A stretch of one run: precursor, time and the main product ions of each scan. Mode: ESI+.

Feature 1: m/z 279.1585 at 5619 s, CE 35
strong (>30%): 204.859
medium (5-30%): 148.991 221.170 243.233 261.221
weak (<5%): 94.934 134.909 155.162 219.257

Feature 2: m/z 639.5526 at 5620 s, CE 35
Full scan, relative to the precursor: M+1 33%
strong (>30%): 389.136 621.532
medium (5-30%): 293.278 359.294 371.282 387.300 390.868 478.180 535.032 542.559 560.441 564.095 583.498 607.352 611.346 620.323 622.194 623.115
weak (<5%): 249.195 259.070 353.247 369.440 401.072 402.777 419.471 423.185 425.262 429.665 489.122 495.295 508.508 525.400 527.657 585.393 608.257

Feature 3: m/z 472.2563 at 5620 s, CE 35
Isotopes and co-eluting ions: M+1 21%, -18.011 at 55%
strong (>30%): 454.091
medium (5-30%): 164.874 268.041 276.841 278.931 391.395 394.183 403.195 418.816 426.292 427.180 436.770 441.148 455.985 463.383
weak (<5%): 135.117 155.139 162.935 177.074 221.059 240.267 282.137 302.910 325.799 326.898 331.280 362.273 385.087 405.266 411.954 421.381 422.126 424.228 429.421 431.058 455.173

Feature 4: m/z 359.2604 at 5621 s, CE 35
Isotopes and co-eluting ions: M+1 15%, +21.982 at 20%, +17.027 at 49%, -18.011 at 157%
strong (>30%): 341.273
medium (5-30%): 251.298 253.149 265.228
weak (<5%): 172.977 257.008

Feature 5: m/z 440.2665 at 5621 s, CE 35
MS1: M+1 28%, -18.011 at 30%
strong (>30%): 422.002
medium (5-30%): 125.062 136.888 193.114 196.842 241.097 277.214 297.363 326.035 339.270 346.076 353.405 355.288 366.019 393.865 399.200 406.458 422.844 431.248
weak (<5%): 143.180 145.027 148.886 150.956 186.982 259.223 263.026 265.289 279.082 290.026 357.296 369.797 387.425 391.380 408.957 412.357 419.361

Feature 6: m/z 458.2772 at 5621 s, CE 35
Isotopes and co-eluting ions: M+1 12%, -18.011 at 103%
strong (>30%): 158.917 168.959 204.932 317.245 336.797 409.015 413.201 427.429 440.252
medium (5-30%): 220.982 248.298 384.258 387.380 416.762 422.976 441.310

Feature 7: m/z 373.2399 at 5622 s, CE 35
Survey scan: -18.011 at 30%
strong (>30%): 354.381 355.251
medium (5-30%): 146.845 179.218 181.209 279.177 285.144 313.012 334.347 337.366 356.267
weak (<5%): 182.901 215.002 231.139 245.200 251.182 252.854 259.165 265.324 324.147 353.001

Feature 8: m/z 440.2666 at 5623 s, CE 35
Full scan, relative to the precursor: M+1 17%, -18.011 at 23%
strong (>30%): 386.994 422.106
medium (5-30%): 138.907 149.069 167.027 168.964 171.016 181.202 183.201 201.004 210.936 290.956 301.711 313.862 328.044 339.136 346.129 353.175 373.182 391.178 405.009 417.254 423.195
weak (<5%): 137.005 162.798 172.886 179.025 185.207 197.123 227.155 259.878 312.019 323.246 365.688 388.972 404.056

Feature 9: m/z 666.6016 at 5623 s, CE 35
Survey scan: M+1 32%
strong (>30%): 620.113 648.578
medium (5-30%): 357.170 416.369 447.654 461.376 549.208 566.354 604.212 617.339 630.113 635.579
weak (<5%): 317.690 485.452 535.123 649.188

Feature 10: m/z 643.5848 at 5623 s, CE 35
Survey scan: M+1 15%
strong (>30%): 548.108 597.231 625.025 625.939
medium (5-30%): 220.828 323.206 335.386 356.132 411.354 455.327 522.391 525.653 531.482 576.292 578.346 583.562 588.321 594.458 607.771 609.351 626.856
weak (<5%): 566.185

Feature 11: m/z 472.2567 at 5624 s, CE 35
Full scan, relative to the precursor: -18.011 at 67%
strong (>30%): 401.111 423.303 453.859 454.526 455.354
medium (5-30%): 189.047 203.109 219.127 227.191 240.000 259.139 267.750 278.296 291.248 294.192 319.086 320.941 370.089 374.898 390.762 395.116 418.989 426.088 430.417 431.451 436.892 441.045 445.090
weak (<5%): 151.100 216.963 337.270 362.218 417.310

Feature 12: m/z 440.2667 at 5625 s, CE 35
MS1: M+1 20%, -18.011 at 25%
strong (>30%): 281.164 405.182 422.160
medium (5-30%): 184.001 185.089 197.059 200.828 231.914 236.951 259.280 274.966 277.195 283.069 327.398 329.838 337.141 353.220 366.415 368.322 373.177 387.200 394.295 409.108
weak (<5%): 261.173 403.854

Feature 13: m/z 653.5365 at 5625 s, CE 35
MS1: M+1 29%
strong (>30%): 635.671
medium (5-30%): 389.224 439.396
weak (<5%): 246.930 265.305 301.013 315.296 323.334 371.085 401.323 424.679 431.486 443.351 451.063 465.230 483.511 535.000 537.254 597.543 599.458 603.932 611.539 617.908

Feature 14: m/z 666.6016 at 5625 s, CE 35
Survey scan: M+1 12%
strong (>30%): 293.235 311.727 399.763 476.543 607.573 625.078 635.994 647.914 648.853 649.902 657.242
medium (5-30%): 370.111 415.986 458.308 464.835 468.459 473.886 478.456 483.252 486.982 496.452 505.066 511.775 533.863 551.980 580.101 592.404 604.093 623.564 630.806

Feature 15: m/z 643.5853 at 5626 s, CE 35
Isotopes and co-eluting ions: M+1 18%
strong (>30%): 253.267 395.004 433.719 439.228 503.232 578.664 596.635 600.871 602.134 624.636 625.596 626.341
medium (5-30%): 263.008 282.856 331.829 391.477 404.206 446.058 452.516 501.154 508.294 520.403 529.152 567.444 573.170 587.078 594.789 597.246 612.298

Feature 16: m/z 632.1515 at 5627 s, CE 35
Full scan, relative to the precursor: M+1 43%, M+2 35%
strong (>30%): 578.917 595.550 596.602 613.876
medium (5-30%): 267.032 335.259 614.853

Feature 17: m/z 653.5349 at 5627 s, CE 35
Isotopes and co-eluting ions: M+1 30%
strong (>30%): 635.664
medium (5-30%): 599.499 635.062
weak (<5%): 355.338 371.668 401.262 406.773 425.105 481.585 553.692 561.704 607.353 630.696

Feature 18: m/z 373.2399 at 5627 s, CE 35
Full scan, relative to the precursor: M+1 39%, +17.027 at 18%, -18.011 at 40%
strong (>30%): 354.313 355.305
medium (5-30%): 336.216 337.302 356.290
weak (<5%): 168.891 183.003 225.082 259.271 261.046 271.125 279.226 281.337 319.048 326.893 357.218 363.965

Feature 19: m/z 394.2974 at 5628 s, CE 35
strong (>30%): 161.859 345.072 358.993 376.090
medium (5-30%): 129.161 193.035 256.165 270.811 277.149 300.237 309.030 316.997 322.897 327.330 329.127 331.937 341.141 348.106 353.187 360.374 371.396 377.043
weak (<5%): 155.128 199.113 240.078 301.128

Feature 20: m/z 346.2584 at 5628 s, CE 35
strong (>30%): 253.004 279.145 328.049 328.937
medium (5-30%): 150.873 154.858 168.993 200.900 211.178 217.017 220.111 227.154 242.999 249.915 263.249 293.148 297.067 304.767 309.680 311.328 315.190
weak (<5%): 111.142 136.929 143.139 149.087 181.072 221.253 225.967 234.750 237.006 245.241 279.770 280.876 282.965 302.265 344.322

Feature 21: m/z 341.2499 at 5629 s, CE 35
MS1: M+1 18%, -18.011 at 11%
strong (>30%): 323.297
medium (5-30%): 173.004 247.201
weak (<5%): 143.011 151.141 169.130 187.166 209.207 211.079 245.179 299.189 305.278 313.269

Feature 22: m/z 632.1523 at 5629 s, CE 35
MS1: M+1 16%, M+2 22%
strong (>30%): 578.972 596.905 613.469
medium (5-30%): 190.026 209.880 269.071 397.456 413.391 425.264 482.671 486.171 505.202 525.700 530.576 533.291 543.439 548.496 564.401 585.271 586.259 588.362 595.397 601.253 614.332

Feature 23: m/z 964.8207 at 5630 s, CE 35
strong (>30%): 289.461 927.832
medium (5-30%): 701.308 946.359

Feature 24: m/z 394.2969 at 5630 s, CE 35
strong (>30%): 146.936 232.223 330.670 359.399
medium (5-30%): 308.110 317.044 347.863

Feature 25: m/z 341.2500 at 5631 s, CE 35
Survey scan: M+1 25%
strong (>30%): 323.283
medium (5-30%): 173.002 247.228 305.292
weak (<5%): 116.953 121.071 142.974 159.068 169.069 295.063 299.338 313.303

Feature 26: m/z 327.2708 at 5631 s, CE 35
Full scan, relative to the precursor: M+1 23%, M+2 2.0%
strong (>30%): 310.181
medium (5-30%): 228.142 250.150 279.147 292.350 297.203 311.131
weak (<5%): 129.011 141.078 156.113 214.161 251.722 282.324

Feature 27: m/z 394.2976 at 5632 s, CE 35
strong (>30%): 217.210 302.178 325.292 353.284 377.033
medium (5-30%): 152.860 264.148 306.788 327.056 329.185 334.281 341.284 344.945 357.978 373.131 376.169

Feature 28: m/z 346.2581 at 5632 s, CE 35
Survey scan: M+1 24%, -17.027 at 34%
strong (>30%): 279.172 310.077 328.188 328.992
medium (5-30%): 117.082 118.877 121.158 129.075 138.985 140.878 143.033 153.057 157.017 168.918 176.990 185.217 189.144 195.074 207.166 209.019 214.986 217.127 225.160 227.044 239.818 249.194 253.001 261.190 283.321 290.112 293.167 305.064 311.117 317.860 326.327 331.035

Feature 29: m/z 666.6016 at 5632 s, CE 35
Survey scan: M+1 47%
strong (>30%): 369.050 482.938 535.150 616.055 622.484 635.223 648.338
medium (5-30%): 355.406 356.273 374.129 409.318 432.210 445.251 470.704 497.461 525.877 538.171 563.939 597.525 608.231 609.253 620.220 629.879 649.329 650.494 651.189

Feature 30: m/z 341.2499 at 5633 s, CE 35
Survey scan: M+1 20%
strong (>30%): 323.278
medium (5-30%): 173.092 211.105 305.306
weak (<5%): 106.922 116.945 120.931 132.970 158.997 169.032 183.039 246.935 271.251 284.957 295.201

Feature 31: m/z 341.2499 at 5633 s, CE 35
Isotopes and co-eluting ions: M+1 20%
strong (>30%): 325.287

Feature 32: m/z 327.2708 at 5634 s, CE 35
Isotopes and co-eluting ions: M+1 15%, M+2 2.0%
strong (>30%): 310.216
medium (5-30%): 214.249 250.138 279.204 297.112
weak (<5%): 129.171 130.037 141.919 142.965 156.050 169.975 199.170 200.139 213.191 228.193 268.161 282.128 292.106 311.163

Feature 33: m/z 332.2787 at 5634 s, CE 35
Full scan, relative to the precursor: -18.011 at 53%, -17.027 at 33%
strong (>30%): 279.251 314.019 315.002
medium (5-30%): 135.139 155.027 169.059 187.161 200.837 206.872 226.748 230.832 251.117 261.154 272.106 273.175 286.855 289.290 297.309 301.250
weak (<5%): 119.020 159.072 189.992 209.090 214.992 220.151 239.056 254.239 291.209

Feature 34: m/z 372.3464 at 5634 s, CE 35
strong (>30%): 354.299
medium (5-30%): 336.300
weak (<5%): 323.162 337.320 355.267

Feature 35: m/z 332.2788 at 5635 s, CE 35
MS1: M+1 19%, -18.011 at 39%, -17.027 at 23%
strong (>30%): 238.172 300.958 314.231 315.166
medium (5-30%): 95.054 113.046 121.019 135.870 153.138 168.994 203.139 218.241 243.267 278.704 279.323 283.055 285.921 297.236 311.797
weak (<5%): 154.815 173.114 179.173 190.833 198.963 222.249 227.086 261.116 268.870

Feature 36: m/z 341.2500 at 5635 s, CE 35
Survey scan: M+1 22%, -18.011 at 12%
strong (>30%): 325.147
medium (5-30%): 307.323
weak (<5%): 249.281 297.181 301.125 325.887

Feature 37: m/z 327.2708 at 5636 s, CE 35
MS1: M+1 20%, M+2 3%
strong (>30%): 310.181
medium (5-30%): 250.040 279.187 292.266 297.011
weak (<5%): 129.843 142.997 214.103 228.010 300.252 309.083 311.090

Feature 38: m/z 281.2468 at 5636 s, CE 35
strong (>30%): 182.912 239.192 245.153 263.181
medium (5-30%): 139.084 168.848 189.176 193.229 196.914 205.082 221.224 225.198 250.194 265.071
weak (<5%): 93.125 105.113 123.115 124.942 147.160 149.161 150.944 170.794 199.156 211.051 215.237 217.116 223.215 224.180 226.764 237.236 263.789

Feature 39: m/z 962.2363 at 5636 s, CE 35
strong (>30%): 693.601 829.714 871.491 926.353 943.938
medium (5-30%): 292.991 296.041 485.499 529.496 565.251 677.642 715.576 873.722

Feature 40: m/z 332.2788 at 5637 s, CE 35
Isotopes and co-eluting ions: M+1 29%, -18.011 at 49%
strong (>30%): 256.299 279.336 282.764 297.257 314.090 315.299
medium (5-30%): 159.070 165.021 167.213 195.105 226.247 241.065 274.103 301.043

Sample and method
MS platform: LTQ-FT (Thermo Fisher Scientific)
Sample: blank injection
Dataset: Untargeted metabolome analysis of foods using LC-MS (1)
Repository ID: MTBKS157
